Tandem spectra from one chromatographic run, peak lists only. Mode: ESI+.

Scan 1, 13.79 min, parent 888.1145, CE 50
110.0715 999
110.8471 598
177.7948 510
263.2216 575
348.3044 627
527.9968 517
553.3842 526

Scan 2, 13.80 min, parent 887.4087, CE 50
363.9183 880
424.8668 825
580.0179 999
682.0840 957
859.4626 733

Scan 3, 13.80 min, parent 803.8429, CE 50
102.8747 752
109.0369 594
110.0705 999
127.0725 568
285.0376 596
543.0782 587
590.0517 629

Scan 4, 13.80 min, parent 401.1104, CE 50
70.0653 510
136.9314 754
154.9424 532
162.2088 581
251.9939 999
327.0518 482

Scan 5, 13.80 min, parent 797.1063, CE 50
520.4453 578
654.3611 999

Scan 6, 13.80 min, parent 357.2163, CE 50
69.9518 990
91.0852 854
132.0998 908
132.8220 999

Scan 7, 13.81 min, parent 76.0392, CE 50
62.9488 835
70.5319 774
76.0394 999

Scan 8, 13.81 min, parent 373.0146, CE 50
107.9840 859
123.8823 930
232.1231 948
237.2617 999

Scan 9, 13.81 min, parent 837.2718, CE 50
100.8168 816
117.5183 848
133.3199 822
211.3572 883
303.6094 999

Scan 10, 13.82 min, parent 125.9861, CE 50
41.0494 176
84.9598 379
108.0442 999

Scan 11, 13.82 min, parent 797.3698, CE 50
654.3616 999
767.4397 763
768.4419 815

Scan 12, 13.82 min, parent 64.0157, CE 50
40.5766 988
40.8380 876
41.6042 886
43.8620 983
44.1661 882
44.3492 846
45.6695 999
46.6648 857
46.9404 927
49.1465 833
51.5611 869
57.3859 852
58.8625 939
60.0710 844

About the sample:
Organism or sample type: Homo sapiens (uninfected)
Acquired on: Thermo Orbitrap Exploris 240
This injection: health: uninfected; time: 12 h; material: red blood cells; dose: 41 µM; chromatography: HILIC; Atlantis Premier BEH Z-HILIC (100 x 2.1mm, 1.7um)
Study: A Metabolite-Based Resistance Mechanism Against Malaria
